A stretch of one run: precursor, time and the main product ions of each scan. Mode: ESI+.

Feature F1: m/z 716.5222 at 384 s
184.0737, int 107
575.5038, int 999
716.5320, int 671

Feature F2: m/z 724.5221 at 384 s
184.0729, int 173
335.2704, int 108
337.2721, int 259
388.2582, int 133
390.2733, int 126
575.5008, int 485
575.5454, int 200
583.4993, int 300
583.5114, int 137
724.5294, int 999

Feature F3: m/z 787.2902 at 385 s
125.0000, int 63
184.0736, int 999
185.0776, int 288
186.0775, int 137
772.5769, int 47
784.5977, int 80
785.5894, int 59

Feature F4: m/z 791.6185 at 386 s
184.0730, int 999
185.0771, int 135
649.5196, int 82
650.5212, int 972

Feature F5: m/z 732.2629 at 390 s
125.0007, int 71
184.0737, int 999
185.0762, int 45

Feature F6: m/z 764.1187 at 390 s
86.0987, int 52
184.0716, int 120
184.0784, int 51
340.2795, int 52
530.5336, int 64
579.5353, int 999
764.1149, int 90

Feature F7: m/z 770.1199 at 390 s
124.9999, int 60
184.0731, int 999
185.0775, int 272
186.0801, int 165
479.3398, int 44

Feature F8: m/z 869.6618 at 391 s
86.0983, int 59
184.0738, int 169
185.0773, int 54
798.5921, int 36
811.6016, int 741
811.6442, int 69
869.6688, int 999

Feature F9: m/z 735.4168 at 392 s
125.0004, int 44
184.0737, int 999
185.0763, int 152

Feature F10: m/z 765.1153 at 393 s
184.0711, int 71
253.2554, int 60
579.5352, int 999
579.5637, int 88
580.5396, int 225
705.4763, int 179
705.5013, int 75

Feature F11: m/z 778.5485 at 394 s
184.0732, int 108
637.5170, int 899
778.5427, int 999

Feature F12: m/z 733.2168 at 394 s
125.0011, int 67
184.0744, int 999
185.0769, int 137
714.5945, int 66

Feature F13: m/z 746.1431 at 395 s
125.0073, int 81
184.0725, int 999
185.0777, int 155
744.5988, int 53

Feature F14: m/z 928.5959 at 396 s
184.0729, int 789
734.5703, int 999
810.6066, int 286
928.5914, int 340

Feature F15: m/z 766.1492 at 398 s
125.0007, int 239
184.0738, int 999
185.0814, int 79
478.3325, int 68
496.3400, int 146
504.3405, int 79
577.5215, int 74
580.5369, int 273
625.5176, int 386
760.5858, int 932

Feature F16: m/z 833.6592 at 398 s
184.0733, int 368
650.5239, int 66
650.5488, int 30
774.5193, int 93
831.0464, int 15
833.6515, int 999

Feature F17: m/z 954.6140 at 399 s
184.0733, int 116
760.5840, int 999
954.6141, int 164

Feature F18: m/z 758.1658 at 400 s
184.0740, int 999

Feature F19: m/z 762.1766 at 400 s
125.0006, int 59
184.0742, int 999
185.0770, int 161

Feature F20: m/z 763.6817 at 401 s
184.0738, int 999
185.0771, int 422
186.0782, int 313
187.0811, int 44
761.1765, int 65

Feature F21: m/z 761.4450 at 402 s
184.0740, int 999
185.0768, int 179
759.1765, int 56

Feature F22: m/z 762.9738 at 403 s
125.0007, int 47
184.0737, int 999
185.0766, int 302
186.0781, int 106

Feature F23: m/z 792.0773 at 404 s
184.0737, int 859
185.0750, int 130
504.3414, int 108
606.5441, int 118
611.5797, int 166
651.5219, int 73
651.5560, int 196
733.6270, int 123
789.1028, int 108
792.0800, int 999

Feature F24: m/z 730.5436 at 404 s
184.0732, int 221
589.5200, int 807
589.5495, int 34
589.5654, int 51
730.5453, int 999

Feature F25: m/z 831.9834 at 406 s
125.0006, int 66
184.0740, int 999
185.0766, int 185
648.5793, int 346
772.5670, int 601
772.5970, int 165
810.5817, int 367
810.6027, int 348
811.6011, int 517

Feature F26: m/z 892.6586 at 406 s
184.0749, int 471
526.3320, int 98
568.5850, int 79
810.5811, int 47
832.5861, int 80
834.6010, int 999
892.6520, int 83

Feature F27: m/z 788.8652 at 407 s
125.0004, int 51
184.0737, int 999
185.0764, int 411
186.0779, int 170
786.1031, int 88

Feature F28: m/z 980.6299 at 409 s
184.0728, int 117
786.5992, int 999
980.6302, int 211

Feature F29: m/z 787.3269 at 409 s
125.0009, int 53
184.0743, int 999

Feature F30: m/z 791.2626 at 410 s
125.0001, int 137
184.0730, int 999
185.0790, int 318
186.0789, int 142
187.0798, int 69
651.5475, int 94
787.6171, int 51

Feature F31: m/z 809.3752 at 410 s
184.0734, int 999
749.5078, int 65
750.5196, int 131
786.6119, int 40

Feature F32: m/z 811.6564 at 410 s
125.0007, int 64
184.0741, int 999
185.0765, int 279
809.0308, int 104

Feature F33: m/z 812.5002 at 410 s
125.0008, int 41
184.0738, int 999
185.0768, int 260
186.0779, int 89
810.0343, int 57

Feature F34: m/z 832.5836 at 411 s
146.9826, int 21
184.0775, int 12
627.5265, int 13
649.5139, int 198
773.5082, int 249
829.9727, int 21
832.5778, int 999

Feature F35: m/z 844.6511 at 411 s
184.0733, int 211
786.6006, int 999

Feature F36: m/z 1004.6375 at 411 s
184.0727, int 124
810.5992, int 999
1004.6328, int 116

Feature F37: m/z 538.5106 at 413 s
147.0665, int 216
281.0516, int 813
282.0528, int 373
283.0496, int 999
328.9630, int 221
343.0174, int 143
417.0356, int 434
505.1044, int 807
520.5107, int 176
521.1369, int 564

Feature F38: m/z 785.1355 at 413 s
184.0738, int 999
185.0763, int 68
502.3352, int 46

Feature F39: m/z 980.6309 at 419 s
184.0735, int 107
786.5984, int 999
980.6240, int 247

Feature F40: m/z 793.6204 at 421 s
184.0747, int 549
185.0771, int 81
342.3087, int 70
610.5241, int 52
610.5530, int 306
610.5912, int 41
651.5374, int 149
652.5352, int 999
732.2300, int 45
734.5462, int 763

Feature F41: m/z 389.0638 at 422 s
116.9689, int 372
134.9790, int 55
195.0366, int 999
371.0576, int 214
389.0685, int 74

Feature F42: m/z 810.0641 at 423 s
184.0735, int 999
626.5095, int 92
750.4996, int 75
810.0677, int 301

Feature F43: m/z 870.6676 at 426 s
184.0727, int 150
812.6157, int 999

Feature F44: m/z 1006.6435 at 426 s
184.0733, int 107
812.6148, int 999
1006.6477, int 245

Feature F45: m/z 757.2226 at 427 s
252.2673, int 182
264.2692, int 999
282.2839, int 116

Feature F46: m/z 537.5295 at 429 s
252.2697, int 102
253.2747, int 238
254.2658, int 154
264.2686, int 818
265.2731, int 999
266.2758, int 439
266.2877, int 314
267.2855, int 785
268.7271, int 140
519.5288, int 390

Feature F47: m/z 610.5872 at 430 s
59.0632, int 338
59.0808, int 72
312.2634, int 90
313.2634, int 54
337.2726, int 125
339.2775, int 50
575.4985, int 212
575.5272, int 82
593.5331, int 83
610.5854, int 999

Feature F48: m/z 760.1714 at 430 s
184.0737, int 999

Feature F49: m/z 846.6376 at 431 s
184.0738, int 345
663.5505, int 30
787.5652, int 32
788.6146, int 509
846.6355, int 999

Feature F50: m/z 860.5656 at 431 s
184.0704, int 43
282.0443, int 38
492.3378, int 25
492.3566, int 38
579.5148, int 27
590.3174, int 37
677.5494, int 343
800.5453, int 128
801.5458, int 475
860.5682, int 999

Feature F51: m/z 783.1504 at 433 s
124.9985, int 71
184.0728, int 806
641.5605, int 645
723.5535, int 999
781.6276, int 356

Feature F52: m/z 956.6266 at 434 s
184.0736, int 126
762.6000, int 999
956.6306, int 312

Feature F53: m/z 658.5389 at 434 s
269.2299, int 87
279.1184, int 149
287.2379, int 245
337.2730, int 999
339.2921, int 112
361.2748, int 214
623.4954, int 86
623.5132, int 106
641.5106, int 415
658.5337, int 859

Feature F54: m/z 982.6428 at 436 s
184.0734, int 112
788.6109, int 999
982.6451, int 163

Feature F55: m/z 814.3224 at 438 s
125.0011, int 47
184.0733, int 999
185.0764, int 226
186.0779, int 84

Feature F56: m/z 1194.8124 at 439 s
563.2238, int 23
729.2978, int 23
729.3196, int 30
731.4161, int 34
785.3599, int 60
811.6888, int 29
841.4141, int 108
897.4810, int 56
953.5596, int 30
1194.8204, int 999

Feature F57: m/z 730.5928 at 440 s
184.0718, int 51
337.2755, int 335
338.2781, int 465
339.2779, int 254
392.2941, int 141
393.2929, int 165
394.2988, int 146
580.5386, int 299
588.5432, int 60
589.5568, int 999

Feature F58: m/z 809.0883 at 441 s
125.0010, int 96
184.0741, int 999
624.5703, int 196
625.5822, int 211
748.5577, int 66
749.5055, int 50
749.5616, int 277

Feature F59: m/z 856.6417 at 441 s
184.0737, int 140
650.5731, int 80
650.5958, int 13
774.5486, int 19
774.5855, int 132
797.5454, int 14
798.6255, int 103
833.6549, int 25
853.9166, int 15
856.6405, int 999

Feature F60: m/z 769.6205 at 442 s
184.0735, int 77
610.5922, int 238
628.5411, int 80
628.6028, int 557
708.5676, int 29
710.5087, int 28
751.6120, int 46
769.6152, int 999

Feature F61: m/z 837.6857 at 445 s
184.0733, int 240
632.5695, int 12
654.5523, int 48
654.6063, int 12
778.5457, int 113
837.6779, int 999

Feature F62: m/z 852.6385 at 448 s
184.0742, int 641
668.5855, int 91
669.5970, int 590
792.5232, int 279
792.6049, int 90
793.5197, int 258
793.5859, int 999
794.6067, int 153
795.6437, int 77
825.6623, int 134

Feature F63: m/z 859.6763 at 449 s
86.1072, int 109
184.0736, int 177
665.5033, int 109
676.5222, int 99
676.5446, int 96
676.5975, int 744
676.6426, int 96
800.5901, int 999
801.6261, int 131
801.6557, int 90

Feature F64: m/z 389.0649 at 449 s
116.9688, int 362
134.9787, int 51
195.0363, int 999
371.0537, int 144
389.0632, int 57

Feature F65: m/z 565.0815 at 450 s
116.9679, int 69
195.0358, int 305
268.9476, int 67
310.9953, int 47
329.0097, int 124
353.0484, int 40
371.0548, int 999
565.0815, int 85

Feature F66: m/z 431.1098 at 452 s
116.9695, int 345
152.9890, int 44
195.0371, int 999
237.0824, int 954

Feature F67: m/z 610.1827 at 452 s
147.0660, int 29
221.0840, int 124
266.9999, int 132
281.0512, int 122
355.0702, int 569
400.9832, int 70
415.0422, int 41
489.0596, int 35
610.1824, int 999

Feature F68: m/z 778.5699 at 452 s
359.2576, int 23
361.2710, int 70
387.2949, int 272
387.3192, int 16
392.2909, int 221
418.2992, int 25
510.2952, int 28
593.5635, int 69
637.5414, int 154
778.5689, int 999

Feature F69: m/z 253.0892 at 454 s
59.0645, int 419
116.9685, int 807
134.9790, int 95
152.9899, int 48
195.0363, int 999
253.0885, int 120

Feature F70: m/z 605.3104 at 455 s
215.1452, int 49
217.0172, int 502
271.2042, int 65
279.1150, int 342
335.1798, int 62
411.0267, int 46
411.0485, int 535
587.0748, int 109
605.3138, int 999

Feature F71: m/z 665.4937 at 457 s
384.1422, int 73
440.2076, int 186
441.2026, int 122
495.2611, int 83
496.2716, int 544
497.2705, int 642
552.3322, int 264
553.3338, int 669
608.3929, int 284
609.3979, int 999

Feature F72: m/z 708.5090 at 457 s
439.2147, int 106
495.2598, int 110
495.2795, int 85
495.3151, int 56
551.3255, int 374
607.3906, int 455
663.4482, int 538
663.4824, int 42
685.4322, int 122
708.5059, int 999

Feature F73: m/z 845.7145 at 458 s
184.0732, int 451
787.6678, int 999
813.6718, int 46
845.7108, int 199

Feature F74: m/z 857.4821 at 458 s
116.9698, int 112
195.0356, int 929
857.4800, int 999

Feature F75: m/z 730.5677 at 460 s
294.3186, int 36
307.2922, int 47
339.2886, int 493
367.3168, int 52
392.2904, int 264
589.5446, int 129
712.5874, int 40
730.5724, int 999

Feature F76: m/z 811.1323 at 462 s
147.9803, int 55
184.0704, int 327
184.0972, int 92
617.1647, int 112
627.5928, int 798
751.5818, int 999
811.1406, int 470

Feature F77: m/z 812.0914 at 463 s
184.0730, int 999
626.5603, int 61
627.6165, int 61
628.5843, int 243
628.5954, int 243
752.5572, int 66
752.5923, int 796
787.6827, int 408
788.6611, int 306
809.6371, int 275

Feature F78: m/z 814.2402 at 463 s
125.0002, int 50
184.0736, int 999
795.6746, int 57

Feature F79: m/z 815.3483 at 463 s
125.0003, int 45
184.0738, int 999
185.0760, int 174
797.6794, int 45
812.1207, int 51
813.1036, int 79

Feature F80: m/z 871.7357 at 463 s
184.0738, int 214
813.6824, int 999
871.7441, int 47

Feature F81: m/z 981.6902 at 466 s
184.0737, int 155
787.5930, int 56
787.6677, int 999
981.6915, int 298

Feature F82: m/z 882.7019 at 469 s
184.0730, int 244
693.6005, int 40
824.6522, int 999
850.6561, int 197
852.6348, int 122
882.7142, int 127

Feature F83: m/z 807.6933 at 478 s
184.0733, int 30
388.2890, int 12
420.3196, int 13
624.6249, int 109
666.6049, int 10
748.6200, int 242
807.6924, int 999

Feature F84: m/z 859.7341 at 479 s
184.0736, int 512
799.4845, int 55
801.6807, int 999
801.7358, int 50
829.6517, int 41
852.6732, int 145
859.7239, int 808

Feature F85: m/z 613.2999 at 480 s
313.2739, int 490
314.2810, int 168
339.2901, int 540
340.2946, int 141
577.5184, int 999
578.5225, int 655
595.5281, int 83
596.5295, int 107

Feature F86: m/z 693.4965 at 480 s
295.1965, int 127
321.2107, int 377
377.2364, int 87
377.2725, int 26
633.4770, int 588
693.5037, int 999

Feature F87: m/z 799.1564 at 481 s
217.0173, int 483
411.0456, int 999
587.0411, int 48
587.0651, int 143
605.0758, int 397
781.0696, int 49

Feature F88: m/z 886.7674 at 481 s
86.0994, int 48
184.0750, int 90
703.5978, int 92
703.6179, int 46
815.6895, int 66
827.5625, int 83
827.5939, int 222
827.6204, int 147
828.7034, int 50
886.7785, int 999

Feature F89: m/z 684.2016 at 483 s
147.0668, int 20
207.0333, int 32
221.0846, int 63
267.0004, int 29
281.0515, int 46
341.0201, int 220
355.0714, int 138
400.9866, int 28
429.0909, int 329
684.2036, int 999

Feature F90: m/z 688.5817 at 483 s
339.2975, int 718
341.0196, int 305
342.0208, int 322
343.0226, int 391
389.3063, int 434
431.0895, int 410
433.0878, int 449
653.5563, int 328
671.5521, int 464
688.5784, int 999

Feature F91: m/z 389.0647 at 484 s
116.9689, int 370
134.9798, int 44
195.0365, int 999
371.0534, int 173
389.0651, int 60

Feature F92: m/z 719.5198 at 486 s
319.2000, int 72
321.2096, int 443
323.2284, int 29
339.2159, int 123
377.2314, int 78
599.4565, int 59
659.4951, int 679
719.5119, int 999

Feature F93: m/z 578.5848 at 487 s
266.2864, int 328
284.2964, int 52
312.3278, int 136
312.3556, int 20
560.5754, int 220
578.5884, int 999

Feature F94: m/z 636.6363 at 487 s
252.2692, int 44
264.2686, int 462
282.2776, int 108
600.5939, int 54
600.6231, int 43
618.6178, int 999
636.6315, int 372

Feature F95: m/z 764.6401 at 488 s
306.2815, int 66
361.2762, int 42
467.3749, int 176
491.3733, int 267
575.5048, int 131
579.5344, int 999
764.6341, int 897

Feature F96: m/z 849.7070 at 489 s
184.0718, int 59
666.6180, int 585
790.6110, int 999

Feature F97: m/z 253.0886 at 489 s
59.0643, int 483
116.9689, int 712
134.9789, int 68
195.0360, int 999
253.0889, int 148

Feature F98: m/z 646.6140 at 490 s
252.2652, int 75
262.2472, int 57
264.2675, int 277
282.2781, int 109
610.5867, int 175
628.5999, int 999
646.6107, int 660

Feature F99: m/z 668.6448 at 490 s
264.2735, int 97
265.2478, int 42
300.2925, int 66
318.3084, int 46
650.6405, int 328
650.6720, int 43
668.6517, int 999

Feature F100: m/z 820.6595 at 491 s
184.0733, int 144
185.0796, int 90
186.0777, int 115
637.6430, int 74
761.5970, int 23
761.6259, int 52
762.5970, int 52
794.6022, int 12
818.0177, int 36
820.6653, int 999

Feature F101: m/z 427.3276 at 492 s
136.9309, int 17
162.9473, int 118
232.9847, int 44
418.3219, int 298
427.3247, int 999

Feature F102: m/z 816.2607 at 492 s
125.0010, int 67
184.0734, int 999
797.6829, int 67

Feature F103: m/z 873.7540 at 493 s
184.0729, int 233
815.7003, int 999
873.7485, int 107

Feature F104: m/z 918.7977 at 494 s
104.1083, int 24
184.0727, int 165
834.6774, int 31
837.6653, int 26
859.5593, int 23
859.5886, int 36
859.6189, int 16
878.6964, int 179
878.7351, int 21
918.7997, int 999

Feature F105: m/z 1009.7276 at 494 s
184.0733, int 140
815.6990, int 999
1009.7278, int 239

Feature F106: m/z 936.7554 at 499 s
184.0731, int 84
851.6961, int 72
878.6996, int 999
936.7476, int 234

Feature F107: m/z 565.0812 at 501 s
195.0360, int 265
310.9958, int 60
329.0068, int 136
371.0536, int 999
565.0826, int 67

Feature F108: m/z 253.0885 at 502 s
59.0643, int 397
116.9689, int 768
134.9779, int 58
195.0362, int 999
253.0883, int 100

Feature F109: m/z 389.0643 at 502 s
116.9691, int 351
134.9781, int 42
195.0360, int 999
371.0540, int 160
389.0664, int 47

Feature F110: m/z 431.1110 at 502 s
116.9687, int 184
195.0368, int 670
237.0824, int 999

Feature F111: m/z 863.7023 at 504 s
668.6088, int 16
668.6293, int 41
680.6288, int 127
792.5605, int 18
792.6107, int 65
792.6567, int 18
804.6146, int 111
804.6373, int 103
851.7014, int 37
863.6977, int 999

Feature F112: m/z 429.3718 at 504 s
128.9689, int 50
137.0992, int 208
165.0970, int 533
177.0889, int 79
195.0367, int 470
219.1424, int 131
235.0643, int 204
328.9991, int 161
371.0563, int 762
429.3698, int 999

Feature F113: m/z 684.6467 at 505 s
88.0777, int 19
281.2499, int 94
282.2843, int 56
648.6211, int 17
648.6469, int 74
666.6409, int 346
682.4490, int 35
684.6418, int 999

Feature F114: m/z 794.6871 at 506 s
184.0733, int 44
252.2705, int 12
264.2693, int 134
368.3903, int 10
494.3884, int 11
577.5060, int 16
614.6245, int 52
616.6422, int 22
632.6346, int 12
794.6869, int 999

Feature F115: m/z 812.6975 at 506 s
184.0735, int 483
185.0786, int 60
264.2698, int 235
602.6152, int 80
614.6236, int 106
627.5352, int 65
632.6322, int 280
671.6301, int 135
752.6100, int 53
794.6882, int 999

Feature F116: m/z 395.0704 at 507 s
98.9417, int 82
140.9856, int 85
195.0336, int 59
201.0434, int 999
201.0614, int 194
201.9063, int 45
219.0542, int 61
232.9836, int 104
395.0736, int 561

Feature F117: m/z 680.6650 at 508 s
59.0632, int 148
264.2731, int 17
282.2774, int 14
604.6008, int 38
607.4037, int 38
662.6337, int 10
663.4546, int 42
670.6161, int 197
680.6634, int 999

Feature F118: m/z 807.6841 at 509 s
184.0745, int 218
508.4100, int 225
533.4537, int 92
534.4236, int 172
578.5278, int 192
747.6003, int 182
771.5794, int 74
790.6445, int 93
790.6782, int 206
807.6906, int 999

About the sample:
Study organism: Homo sapiens/Rattus norvegicus
Method: QTOF positive mode
Data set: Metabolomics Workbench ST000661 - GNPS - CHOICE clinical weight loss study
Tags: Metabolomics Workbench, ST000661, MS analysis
